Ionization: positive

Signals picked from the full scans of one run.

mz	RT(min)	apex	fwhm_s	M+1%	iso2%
303.890	11.38	7.1e0	4	-	-
392.174	11.39	3.0e0	4	-	-
633.198	11.40	1.3e1	4	-	-
101.079	11.40	5.1e0	3	-	-
452.247	11.41	1.9e1	8	-	-
111.518	11.42	2.7e1	5	-	-
163.995	11.42	4.1e0	4	-	-
469.238	11.43	2.1e1	4	-	-
101.966	11.43	5.9e0	3	-	-
242.889	11.44	9.1e0	6	-	-
114.016	11.44	6.1e0	9	-	-
165.986	11.45	1.2e1	4	-	-
137.980	11.45	8.1e0	7	-	-
568.239	11.46	2.0e1	4	-	-
282.907	11.46	8.0e0	5	-	-
261.227	11.47	2.4e1	6	-	-
532.345	11.47	1.4e1	4	-	-
100.014	11.47	1.0e1	9	-	-
241.889	11.48	2.8e1	6	-	-
154.995	11.48	2.4e1	3	-	-
568.229	11.48	1.8e1	4	-	-
461.162	11.48	2.6e0	6	-	-
128.955	11.48	3.6e1	9	-	-
184.988	11.48	3.4e1	8	-	-
337.272	11.49	2.3e1	4	-	-
533.341	11.49	6.1e0	5	-	-
338.296	11.49	5.2e0	4	-	-
366.380	11.50	1.3e1	3	-	-
126.958	11.50	7.1e0	5	-	-
149.949	11.50	5.1e0	3	-	-
143.958	11.51	2.9e1	11	-	-
102.012	11.51	6.7e0	9	-	-
417.251	11.51	2.0e0	4	-	-
488.256	11.53	1.0e1	4	-	-
187.985	11.53	5.6e0	3	-	-
100.958	11.53	3.0e0	4	-	-
537.305	11.53	2.2e1	6	-	-
532.361	11.53	1.1e1	9	-	-
412.199	11.53	6.1e0	6	-	-
144.982	11.53	5.1e0	4	-	-
153.987	11.54	1.1e1	3	-	-
148.967	11.54	4.1e0	4	-	-
110.939	11.54	4.0e0	5	-	-
262.882	11.54	3.0e0	3	-	-
284.909	11.55	1.1e1	5	-	-
110.515	11.55	6.1e0	5	-	-
111.913	11.55	3.0e0	4	-	-
169.977	11.56	1.4e1	5	-	-
113.012	11.56	1.2e1	3	-	-
480.288	11.56	5.6e0	4	-	-
333.245	11.57	1.9e1	7	-	-
128.953	11.58	3.0e1	10	-	-
487.245	11.59	2.9e1	12	-	-
565.205	11.59	4.1e0	3	-	-
100.955	11.59	4.1e0	3	-	-
563.180	11.59	6.1e0	3	-	-
140.996	11.60	2.2e1	4	-	-
113.016	11.60	1.9e1	18	-	-
243.892	11.60	1.4e1	4	-	-
282.922	11.60	9.1e0	4	-	-
241.888	11.61	3.1e1	9	-	-
169.983	11.62	1.2e1	4	-	-
579.266	11.63	1.2e1	6	-	-
535.203	11.63	5.1e0	3	-	-
101.963	11.63	3.0e0	5	-	-
137.958	11.64	9.1e0	4	-	-
149.024	11.64	4.1e0	5	-	-
125.971	11.65	7.6e0	4	-	-
314.898	11.65	4.1e0	5	-	-
113.522	11.65	2.0e0	6	-	-
335.259	11.66	2.7e1	6	-	-
101.071	11.66	1.1e1	6	-	-
286.111	11.66	3.0e0	4	-	-
117.963	11.67	1.0e1	3	-	-
128.951	11.68	3.5e1	13	-	-
111.520	11.68	3.2e1	15	-	-
243.888	11.68	2.0e1	5	-	-
165.991	11.68	1.6e1	5	-	-
335.162	11.68	5.5e0	3	-	-
366.373	11.69	1.1e1	5	-	-
260.888	11.69	4.1e0	4	-	-
109.021	11.69	3.0e0	4	-	-
447.241	11.70	2.0e0	4	-	-
143.962	11.71	3.4e1	18	-	-
259.899	11.71	4.1e0	5	-	-
101.963	11.71	3.0e0	4	-	-
115.968	11.72	2.9e1	19	-	-
154.993	11.72	1.9e1	6	-	-
114.965	11.72	7.1e0	5	-	-
454.299	11.72	5.1e0	5	-	-
161.971	11.72	5.1e0	6	-	-
102.128	11.72	3.0e0	5	-	-
111.984	11.73	1.6e1	14	-	-
254.927	11.73	6.1e0	3	-	-
389.811	11.73	4.1e0	4	-	-
244.892	11.73	3.0e0	4	-	-
282.919	11.74	8.1e0	3	-	-
108.965	11.74	3.0e0	5	-	-
110.520	11.75	8.9e0	5	-	-
201.987	11.75	3.0e0	4	-	-
215.899	11.75	3.0e0	3	-	-
140.996	11.76	2.2e1	4	-	-
258.889	11.76	1.3e1	9	-	-
353.268	11.77	2.6e1	3	-	-
223.987	11.77	1.2e1	3	-	-
520.328	11.77	8.8e0	4	-	-
114.015	11.77	6.1e0	8	-	-
149.950	11.77	5.1e0	5	-	-
478.309	11.77	4.1e0	5	-	-
165.990	11.79	1.2e1	4	-	-
143.002	11.80	8.1e0	3	-	-
143.959	11.81	3.3e1	6	-	-
169.977	11.81	1.0e1	5	-	-
321.912	11.81	3.6e0	3	-	-
139.469	11.81	3.0e0	4	-	-
185.992	11.82	6.1e0	4	-	-
286.924	11.82	4.1e0	5	-	-
144.986	11.83	1.5e1	4	-	-
335.178	11.83	2.0e0	4	-	-
114.968	11.84	7.1e0	5	-	-
224.994	11.85	5.1e0	7	-	-
100.967	11.85	4.2e0	4	-	-
169.986	11.86	9.1e0	5	-	-
182.980	11.87	3.7e1	5	-	-
140.994	11.87	2.4e1	4	-	-
101.069	11.87	1.2e1	4	-	-
256.922	11.87	8.1e0	12	-	-
126.966	11.87	8.1e0	4	-	-
108.959	11.87	4.1e0	3	-	-
149.985	11.88	4.1e0	6	-	-
141.001	11.89	2.4e1	12	-	-
115.966	11.89	2.3e1	10	-	-
102.129	11.89	7.5e0	3	-	-
174.962	11.89	3.0e0	3	-	-
446.326	11.90	6.8e0	4	-	-
108.963	11.90	5.2e0	5	-	-
448.740	11.90	2.0e0	4	-	-
109.517	11.91	6.1e0	4	-	-
275.875	11.91	5.1e0	4	-	-
114.018	11.91	5.1e0	7	-	-
223.995	11.92	1.5e1	5	-	-
467.357	11.92	1.4e1	4	-	-
337.297	11.92	1.0e1	3	-	-
101.008	11.92	9.1e0	5	-	-
109.022	11.92	4.1e0	6	-	-
445.319	11.92	3.2e1	6	-	-
484.388	11.92	3.0e1	9	-	-
115.970	11.92	2.2e1	8	-	-
423.333	11.92	1.7e1	4	-	-
171.144	11.92	3.0e0	6	-	-
313.243	11.93	2.2e1	5	-	-
286.912	11.93	4.1e0	4	-	-
172.995	11.93	3.0e0	6	-	-
140.961	11.94	1.2e1	5	-	-
110.515	11.94	4.1e0	5	-	-
112.515	11.95	1.4e1	5	-	-
381.315	11.95	7.1e0	3	-	-
380.335	11.96	2.9e1	7	-	-
112.518	11.96	2.6e1	17	-	-
113.093	11.96	2.0e0	6	-	-
130.971	11.97	2.1e1	7	-	-
424.367	11.97	1.3e1	7	-	-
103.958	11.97	4.1e0	7	-	-
338.345	11.97	3.0e0	2	-	-
359.245	11.97	2.0e0	5	-	-
396.337	11.97	3.3e1	6	-	-
410.350	11.97	3.1e1	4	-	-
425.356	11.97	3.0e0	4	-	-
241.886	11.98	3.4e1	6	-	-
455.299	11.98	1.0e1	4	-	-
358.271	11.98	8.1e0	2	-	-
543.459	11.98	3.0e0	5	-	-
370.856	11.98	3.0e0	3	-	-
130.965	11.99	2.3e1	6	-	-
137.970	11.99	9.1e0	5	-	-
366.332	12.00	3.2e1	4	-	-
128.953	12.00	2.9e1	16	-	-
101.073	12.00	1.2e1	7	-	-
144.985	12.00	1.2e1	7	-	-
102.032	12.00	5.1e0	3	-	-
340.361	12.01	1.2e1	3	-	-
163.993	12.01	7.1e0	8	-	-
188.970	12.01	5.1e0	5	-	-
223.992	12.02	1.9e1	3	-	-
529.410	12.02	6.1e0	4	-	-
109.018	12.02	3.0e0	6	-	-
254.880	12.02	3.0e0	5	-	-
114.971	12.03	8.1e0	4	-	-
242.896	12.04	9.8e0	4	-	-
125.970	12.04	9.1e0	6	-	-
143.962	12.05	3.1e1	16	-	-
223.987	12.05	1.5e1	5	-	-
239.884	12.05	6.1e0	3	-	-
410.353	12.06	2.2e1	4	-	-
445.320	12.07	2.2e1	5	-	-
167.988	12.07	5.6e0	4	-	-
538.321	12.07	4.1e0	5	-	-
125.964	12.08	1.1e1	4	-	-
147.964	12.08	5.2e0	4	-	-
140.951	12.09	1.0e1	3	-	-
